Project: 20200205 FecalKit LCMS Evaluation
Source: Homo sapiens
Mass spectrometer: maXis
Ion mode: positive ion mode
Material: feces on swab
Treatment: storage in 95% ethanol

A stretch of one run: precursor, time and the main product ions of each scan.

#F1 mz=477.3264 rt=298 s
477.3272 (100), 141.0430 (75), 417.3027 (12), 475.2930 (6), 221.1031 (6), 121.0719 (6), 189.1481 (6), 381.3011 (5), 423.2902 (5), 203.1265 (5), 180.0829 (5), 247.1534 (5), 147.0932 (4), 413.1120 (4), 187.1293 (4), 325.2075 (4), 435.2343 (4), 142.0443 (4)

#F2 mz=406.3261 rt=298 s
370.3044 (100), 406.3258 (36), 371.3081 (33), 373.2690 (29), 388.3100 (23), 309.2420 (18), 149.1106 (18), 322.2553 (15), 121.0743 (14), 389.3194 (14), 285.2387 (13), 171.0938 (13), 161.1084 (13), 175.0908 (13), 180.0863 (13), 387.2482 (13), 215.1622 (12), 131.0303 (12)

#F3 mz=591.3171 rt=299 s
257.1512 (100), 347.1523 (60), 591.3193 (56), 180.0824 (38), 348.1524 (21), 134.0720 (19), 422.2383 (18), 243.1333 (16), 258.1581 (11), 229.1524 (10), 423.2445 (8), 345.1716 (7), 573.3380 (7), 589.3797 (7), 181.0847 (6), 589.3226 (5), 470.2541 (5), 259.1515 (4)

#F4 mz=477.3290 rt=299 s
477.3289 (100), 141.0422 (43), 417.2997 (12), 142.0454 (9), 123.0277 (5), 459.2880 (4), 313.2072 (4), 459.3209 (4), 416.2749 (4), 303.2170 (4), 395.2167 (4), 163.1301 (4), 431.2425 (4), 133.0768 (3), 105.0444 (3), 213.1481 (3), 475.3388 (3), 231.1234 (3)

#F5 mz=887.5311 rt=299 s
430.2643 (100), 595.3477 (88), 180.0813 (73), 470.2603 (62), 431.2693 (36), 305.1730 (32), 596.3537 (30), 345.1698 (27), 303.1625 (26), 471.2680 (16), 166.0634 (8), 472.2571 (8), 301.1422 (8), 597.3619 (8), 306.1763 (8), 593.3282 (8), 245.1538 (7), 304.1587 (7)

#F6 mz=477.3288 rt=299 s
477.3282 (100), 141.0427 (33), 417.3041 (6), 475.2961 (5), 149.1048 (3), 474.3223 (3), 461.3313 (3), 475.3367 (3), 418.3079 (3), 467.2722 (3), 142.0479 (3), 189.1078 (3), 95.0549 (2), 129.0434 (2), 213.1450 (2), 415.2781 (2), 457.3155 (2), 117.0427 (2)

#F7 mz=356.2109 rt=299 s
356.2094 (100), 215.1644 (19), 313.2087 (17), 119.0587 (16), 161.1116 (15), 229.1767 (15), 261.1682 (15), 81.0404 (14), 195.1221 (13), 221.1372 (13), 147.0959 (12), 344.1911 (11), 105.0438 (11), 121.0744 (11), 137.1078 (10), 131.0609 (10), 135.0901 (9), 181.1066 (9)

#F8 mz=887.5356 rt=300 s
595.3482 (100), 180.0823 (70), 470.2589 (63), 430.2672 (56), 303.1604 (36), 596.3508 (35), 305.1728 (34), 345.1711 (30), 431.2630 (22), 166.0635 (18), 306.1769 (17), 304.1646 (14), 597.3550 (11), 593.3292 (10), 245.1503 (8), 346.1800 (8), 344.1599 (7), 260.1472 (7)

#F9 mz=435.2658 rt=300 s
435.2672 (100), 433.2497 (17), 417.3315 (8), 357.2330 (5), 415.3109 (5), 397.2998 (5), 333.2308 (5), 81.0368 (3), 197.1160 (2), 399.3215 (2), 180.0846 (2), 375.2367 (2), 379.2813 (2), 398.2826 (2), 147.0938 (2), 239.1647 (2), 175.1323 (2), 266.0187 (2)

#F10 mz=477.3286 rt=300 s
477.3282 (100), 141.0423 (43), 417.3023 (9), 475.3055 (5), 123.0298 (4), 187.1279 (3), 325.2054 (3), 461.3276 (3), 459.3048 (3), 442.3159 (3), 149.0725 (3), 441.2990 (3), 142.0465 (3), 203.1263 (2), 169.0807 (2), 131.0584 (2), 190.1117 (2), 157.0792 (2)

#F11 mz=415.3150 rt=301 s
119.0593 (100), 415.3121 (43), 397.3014 (20), 413.2983 (14), 381.3043 (11), 120.0640 (11), 135.0550 (10), 147.0950 (9), 395.2920 (9), 413.2544 (8), 173.1125 (8), 161.1101 (8), 159.0943 (7), 145.0787 (7), 398.3148 (6), 170.0837 (6), 225.1550 (5), 289.2025 (5)

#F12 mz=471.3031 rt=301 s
471.3035 (100), 469.2406 (4), 397.3106 (3), 425.3371 (3), 469.2929 (3), 191.0541 (3), 405.0000 (3), 146.0827 (3), 180.0804 (3), 233.8967 (2), 114.0403 (2), 453.2337 (2), 433.2837 (2), 123.0548 (2), 329.2029 (2), 436.2571 (2), 124.0576 (2), 285.2238 (2)

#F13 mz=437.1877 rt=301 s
437.1879 (100), 435.2646 (12), 417.3069 (6), 418.3064 (3), 435.3082 (1), 145.1109 (1), 419.3181 (1), 430.1718 (1), 303.1145 (1), 175.0644 (1), 107.0564 (1), 128.0803 (1), 400.3112 (1), 149.1114 (1), 347.1633 (1), 333.2326 (1), 133.0780 (1), 375.2376 (1)

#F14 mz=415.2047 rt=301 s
119.0597 (100), 135.0567 (15), 413.2974 (9), 120.0630 (9), 415.2075 (5), 395.2910 (5), 133.0402 (4), 381.3093 (4), 281.1299 (3)

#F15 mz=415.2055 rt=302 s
119.0594 (100), 135.0572 (15), 120.0637 (13), 413.2610 (6), 413.2972 (5)

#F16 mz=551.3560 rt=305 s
180.0824 (100), 259.1662 (37), 305.1755 (37), 136.0872 (32), 181.0888 (12), 303.1557 (10), 260.1711 (9), 306.1812 (8), 551.3608 (7), 124.0508 (6), 267.1084 (5), 137.0904 (4), 299.1643 (4)

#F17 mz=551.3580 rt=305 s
180.0825 (100), 259.1666 (57), 305.1740 (50), 136.0882 (28), 181.0857 (13), 303.1587 (10), 306.1784 (9), 260.1702 (8), 551.3616 (8), 549.3638 (4)

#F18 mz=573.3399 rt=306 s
573.3394 (100), 202.0664 (69), 315.1560 (30), 148.0517 (16), 327.1594 (14), 146.0336 (12), 571.3265 (11), 325.1413 (9), 313.1371 (7), 571.3826 (6), 328.1592 (6), 180.0789 (5), 535.1800 (5), 93.0401 (5), 316.1642 (5), 315.0911 (4), 339.2173 (4), 570.3004 (4)

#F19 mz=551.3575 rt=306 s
180.0819 (100), 305.1750 (42), 259.1674 (40), 136.0884 (37), 260.1692 (9), 181.0876 (8), 551.3606 (7), 306.1767 (6), 303.1603 (5), 137.0922 (5), 299.1638 (4), 549.3351 (4), 120.0551 (3), 549.2936 (3)

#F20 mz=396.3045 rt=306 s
236.2229 (100), 237.2256 (22), 396.3059 (16), 95.0575 (5), 378.2936 (4), 140.1170 (4), 147.0993 (4), 149.1114 (4), 379.2948 (4), 107.0602 (3), 121.0726 (3), 137.1089 (3)

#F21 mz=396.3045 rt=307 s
236.2218 (100), 396.3060 (36), 237.2236 (21), 81.0400 (7), 123.0913 (6), 378.2964 (5), 95.0564 (5), 107.0571 (5), 135.0930 (5), 394.2954 (5), 379.2947 (4), 96.0587 (4), 180.0861 (4), 97.0702 (4), 121.0759 (3), 238.2280 (3), 353.1915 (3), 149.1095 (3)

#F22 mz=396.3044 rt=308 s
236.2221 (100), 396.3046 (20), 237.2280 (19), 121.0769 (6), 81.0378 (4), 379.2963 (3), 378.2868 (3)

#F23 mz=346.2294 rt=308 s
346.2298 (100), 123.0183 (19), 149.0386 (6), 273.1370 (6), 185.1141 (4), 142.0999 (4), 107.0223 (3), 131.0642 (3), 223.9913 (3), 288.1404 (3), 81.0010 (3), 280.9332 (3), 121.0274 (3), 245.1397 (3), 202.0349 (2), 249.0287 (2), 207.1070 (2), 109.0735 (2)

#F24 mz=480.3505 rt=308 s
480.3471 (100), 462.3386 (47), 206.0851 (17), 444.3210 (16), 477.3145 (12), 443.3144 (12), 461.3167 (11), 249.1721 (10), 478.3107 (10), 204.0691 (9), 143.0624 (9), 221.1380 (9), 463.3383 (9), 117.0277 (8), 140.0424 (8), 417.2901 (7), 233.1445 (7), 141.0438 (7)

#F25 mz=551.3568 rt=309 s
259.1675 (100), 180.0822 (71), 136.0881 (33), 305.1747 (29), 260.1698 (16), 181.0848 (9), 551.3553 (9), 426.2690 (9), 303.1589 (7), 306.1777 (6), 301.1795 (5), 124.0513 (4), 137.0929 (4)

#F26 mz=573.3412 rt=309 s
573.3402 (100), 202.0647 (67), 315.1567 (62), 327.1584 (25), 146.0359 (15), 281.1495 (14), 571.3256 (12), 203.0691 (9), 316.1615 (9), 313.1417 (8), 148.0532 (7), 325.1407 (6), 328.1589 (4), 283.1606 (3), 323.1591 (3), 136.0936 (3), 431.2160 (3), 377.2142 (3)

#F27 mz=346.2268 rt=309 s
346.2314 (100), 123.0193 (50), 193.0323 (36), 135.0896 (23), 177.0681 (19), 244.1944 (16), 91.9493 (14), 126.0694 (14), 194.0390 (14), 209.1290 (14), 185.1111 (14), 292.1917 (14), 337.1310 (14), 122.0022 (14), 180.0770 (14), 138.0642 (13), 332.1318 (13), 84.0612 (13)

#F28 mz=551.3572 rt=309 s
259.1667 (100), 180.0822 (76), 136.0881 (39), 305.1753 (32), 260.1697 (19), 426.2694 (12), 181.0853 (10), 551.3569 (9), 301.1801 (6), 306.1793 (5), 124.0503 (4), 137.0913 (4), 427.2704 (4), 303.1581 (3)

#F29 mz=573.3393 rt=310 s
573.3406 (100), 202.0654 (44), 315.1575 (30), 327.1576 (13), 146.0344 (11), 148.0501 (9), 281.1480 (7), 316.1609 (6), 571.3259 (5), 328.1653 (4), 448.2549 (4), 203.0674 (4), 313.1432 (4), 323.1617 (2), 180.0795 (2), 259.1646 (2), 282.1581 (2), 269.1463 (2)

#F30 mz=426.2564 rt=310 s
285.2305 (100), 426.2577 (37), 286.2320 (18), 408.2406 (12), 254.2365 (10), 365.2036 (7), 406.3037 (4), 154.9879 (4), 405.3048 (4), 215.1107 (4), 387.3180 (4), 81.0367 (4), 388.3261 (4), 409.2551 (3), 187.0903 (3), 229.1842 (3), 216.0432 (3), 410.3417 (3)

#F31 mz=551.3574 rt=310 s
259.1670 (100), 180.0823 (83), 136.0879 (38), 305.1751 (37), 260.1704 (18), 426.2693 (12), 551.3569 (12), 181.0860 (9), 306.1783 (7), 301.1796 (5), 124.0507 (4), 427.2737 (4), 137.0912 (3)

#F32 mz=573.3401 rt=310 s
573.3398 (100), 202.0663 (50), 315.1570 (46), 327.1575 (22), 146.0356 (10), 316.1595 (10), 148.0500 (7), 281.1512 (5), 317.1652 (3), 328.1581 (3), 448.2516 (3), 571.3225 (3), 203.0706 (2), 269.1492 (2), 136.0898 (2)

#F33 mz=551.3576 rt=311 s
259.1671 (100), 180.0822 (79), 136.0884 (39), 305.1746 (34), 260.1704 (19), 426.2701 (12), 551.3594 (10), 181.0852 (9), 301.1806 (7), 306.1794 (6), 427.2733 (5), 137.0932 (4), 124.0510 (4)

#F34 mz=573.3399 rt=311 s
573.3424 (100), 315.1561 (42), 202.0664 (31), 327.1589 (21), 148.0520 (12), 146.0344 (9), 316.1599 (6), 203.0698 (5), 269.1430 (4), 328.1588 (3), 323.1623 (3), 571.3582 (3), 281.1542 (3), 286.0532 (3), 293.1684 (3), 324.1639 (3), 283.1565 (2), 180.0864 (2)

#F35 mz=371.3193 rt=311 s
268.2502 (100), 269.2542 (18), 371.3188 (12)

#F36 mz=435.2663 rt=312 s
435.2664 (100), 433.2502 (17), 415.3140 (7), 335.1777 (4), 383.3261 (4), 357.2363 (4), 416.3180 (4), 147.0966 (3), 173.1125 (3), 376.2602 (3), 333.2306 (3), 399.3235 (3), 295.2505 (3), 175.1290 (3), 417.3276 (3), 162.1151 (3), 123.0583 (3), 296.2513 (2)

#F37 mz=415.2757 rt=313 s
415.2760 (100), 357.2705 (20), 358.2734 (3), 161.1098 (2), 413.2286 (2), 149.1101 (2), 95.0569 (2), 117.0441 (1), 375.2837 (1), 175.1256 (1), 395.2177 (1), 256.2542 (1), 247.1542 (1), 359.2731 (1), 195.1179 (1), 189.1447 (1), 197.1155 (1), 133.0735 (1)

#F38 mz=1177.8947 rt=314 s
357.2706 (100), 785.5975 (47), 358.2735 (45), 786.6012 (30), 375.2820 (19), 339.2585 (12), 787.6049 (9), 359.2766 (6), 376.2852 (5), 215.1623 (5), 321.2468 (4), 247.1543 (4), 195.1194 (3), 243.1956 (3), 221.1367 (3), 340.2619 (3)

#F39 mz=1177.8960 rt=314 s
357.2708 (100), 358.2736 (66), 785.5972 (57), 786.6015 (39), 375.2818 (32), 339.2583 (19), 787.6050 (13), 359.2768 (9), 376.2851 (8), 215.1622 (6), 321.2469 (5), 195.1194 (5), 767.5859 (5), 340.2617 (5), 243.1957 (5), 221.1369 (4), 247.1539 (4), 275.1875 (3)

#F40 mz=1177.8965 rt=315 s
357.2705 (100), 358.2737 (56), 785.5978 (50), 786.6016 (33), 375.2822 (25), 339.2587 (16), 787.6050 (11), 359.2766 (7), 376.2854 (6), 215.1622 (6), 321.2470 (5), 243.1953 (5), 247.1545 (5), 195.1192 (4), 221.1368 (4), 340.2623 (4), 275.1874 (4), 767.5867 (3)

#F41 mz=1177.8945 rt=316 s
357.2706 (100), 785.5973 (50), 358.2737 (35), 786.6008 (30), 375.2822 (16), 339.2586 (9), 787.6047 (8), 359.2768 (5), 376.2849 (4), 215.1626 (4)

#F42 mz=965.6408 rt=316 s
573.3400 (100), 574.3430 (34), 315.1570 (17), 202.0659 (15), 327.1576 (12), 575.3488 (11)

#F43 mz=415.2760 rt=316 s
415.2757 (100), 357.2716 (15), 358.2766 (5), 413.2557 (4), 395.2195 (3), 396.2204 (3), 149.1085 (2), 201.1443 (2), 403.7645 (1), 147.0948 (1), 256.2516 (1), 161.1149 (1), 261.1711 (1), 221.1376 (1), 119.0615 (1), 397.3114 (1), 215.1628 (1), 187.1304 (1)

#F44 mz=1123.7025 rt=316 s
573.3398 (100), 574.3436 (34), 315.1571 (24), 327.1581 (18), 202.0662 (16), 575.3500 (16), 576.3538 (3), 328.1584 (3)

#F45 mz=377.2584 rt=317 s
357.2704 (100), 377.2587 (97), 358.2740 (30), 339.2590 (12), 215.1615 (7), 135.0920 (6), 359.2772 (6), 195.1199 (5), 147.0933 (5), 149.1103 (5), 340.2627 (5), 201.1474 (4), 161.1118 (4), 375.2798 (4), 321.2505 (4), 243.1956 (4), 121.0756 (4), 81.0386 (3)

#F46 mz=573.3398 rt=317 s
573.3401 (100), 315.1573 (56), 202.0657 (45), 327.1585 (31), 148.0512 (12), 316.1618 (6), 146.0337 (6), 281.1475 (6), 328.1607 (5), 203.0676 (5), 283.1641 (3), 448.2518 (3), 571.3586 (2), 449.2504 (2), 323.1654 (2), 147.0395 (2)

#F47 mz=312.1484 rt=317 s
227.0543 (100), 312.1497 (100), 169.0439 (70), 141.0458 (52), 112.0492 (41), 197.0419 (20), 199.0571 (18), 228.0592 (9), 161.0378 (8), 86.0664 (8), 115.0276 (7), 142.0501 (7), 131.0249 (6), 164.0853 (5), 198.0491 (5), 159.0235 (4), 170.0484 (4)

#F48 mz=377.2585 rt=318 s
377.2596 (100), 357.2708 (47), 358.2749 (15), 339.2597 (7), 359.2806 (4), 340.2632 (4), 334.1329 (3), 161.1106 (3), 195.1185 (3), 135.0941 (3), 81.0396 (3), 175.1288 (3), 375.2785 (3), 121.0758 (2), 149.1095 (2), 133.0782 (2), 107.0570 (2), 375.2443 (2)

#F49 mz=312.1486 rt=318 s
312.1495 (100), 227.0538 (96), 169.0437 (72), 141.0461 (41), 112.0482 (29), 197.0423 (17), 199.0571 (17), 170.0479 (11), 228.0560 (11), 115.0249 (8), 142.0486 (6), 200.0619 (6), 86.0641 (6), 164.0870 (5), 84.0510 (5), 259.1502 (5), 275.0800 (5), 198.0436 (4)

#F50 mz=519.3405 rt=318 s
519.3397 (100), 141.0426 (43), 417.3053 (8), 459.3158 (7), 431.2339 (4), 517.3476 (3), 517.3887 (3), 123.0291 (2), 413.2314 (2), 503.3365 (2), 460.3192 (2), 395.2220 (2), 142.0454 (2), 432.2469 (2), 517.3092 (1)

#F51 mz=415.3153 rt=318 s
397.3036 (100), 415.3141 (45), 398.3079 (30), 255.1952 (8), 213.1463 (7), 145.0786 (6), 159.0950 (6), 227.1623 (5), 289.2050 (5), 147.0939 (4), 399.3112 (4), 199.1308 (4), 171.0959 (4), 107.0598 (4), 239.1626 (3), 173.1132 (3), 287.1881 (3), 161.1093 (3)

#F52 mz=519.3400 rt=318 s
519.3406 (100), 141.0419 (46), 459.3160 (6), 417.3055 (4), 517.3073 (3), 123.0289 (2), 418.3088 (2), 517.3764 (2), 142.0459 (2)

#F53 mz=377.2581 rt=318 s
377.2583 (100), 357.2691 (17), 358.2752 (8), 284.2817 (4), 339.2627 (3), 135.0934 (2), 105.0430 (2), 335.1344 (2), 119.0617 (2), 375.2411 (2), 107.0559 (2), 285.2919 (2), 149.1084 (2), 163.1252 (1), 375.2802 (1), 221.1379 (1), 159.0940 (1), 191.1299 (1)

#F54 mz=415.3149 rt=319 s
397.3038 (100), 415.3150 (54), 398.3072 (26), 213.1468 (7), 159.0942 (6), 145.0783 (6), 241.1792 (5), 289.2040 (4), 379.2910 (4), 199.1294 (4), 255.1951 (4), 287.1877 (3), 119.0593 (3)

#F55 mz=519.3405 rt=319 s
519.3408 (100), 141.0426 (42), 417.3037 (7), 517.3754 (4), 459.3164 (3), 517.3063 (3), 123.0285 (2), 142.0452 (2), 418.3123 (1), 516.2894 (1)

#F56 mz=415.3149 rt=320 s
397.3033 (100), 415.3148 (53), 398.3070 (25), 145.0782 (6), 227.1647 (6), 213.1467 (6), 159.0944 (6), 399.3075 (5), 119.0604 (5), 241.1823 (4), 173.1129 (4), 255.1960 (4), 147.0958 (3), 379.2937 (3), 289.2032 (3), 253.1822 (3), 161.1095 (3), 133.0753 (3)

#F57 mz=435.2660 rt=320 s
435.2657 (100), 397.3030 (18), 398.3068 (10), 415.3141 (9), 383.3211 (4), 333.2295 (4), 161.1107 (4), 171.0952 (3), 416.3167 (3), 401.3433 (3), 145.0780 (3), 241.1829 (3), 375.2473 (3), 107.0571 (2), 227.1622 (2), 336.2798 (2), 147.0934 (2), 213.1453 (2)

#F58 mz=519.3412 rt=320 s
519.3395 (100), 141.0422 (38), 417.3073 (5), 517.3844 (5), 459.3163 (3), 517.3080 (3), 123.0292 (2), 460.3174 (2), 142.0451 (2), 418.3076 (2)

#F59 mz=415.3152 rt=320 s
397.3035 (100), 415.3156 (43), 398.3072 (25), 159.0958 (5), 227.1640 (4), 145.0786 (4), 399.3109 (4), 213.1463 (4), 255.1946 (4), 287.1891 (4), 147.0944 (4), 199.1297 (3), 254.1885 (3)

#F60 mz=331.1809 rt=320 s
285.1728 (100), 215.0902 (57), 331.1799 (55), 267.1606 (41), 243.1218 (32), 225.1115 (22), 191.0896 (22), 286.1739 (21), 197.0768 (18), 173.0397 (14), 200.0653 (11), 242.1148 (10), 303.1805 (9), 217.1080 (8), 268.1643 (8), 289.1306 (8), 226.1138 (8), 313.2101 (7)
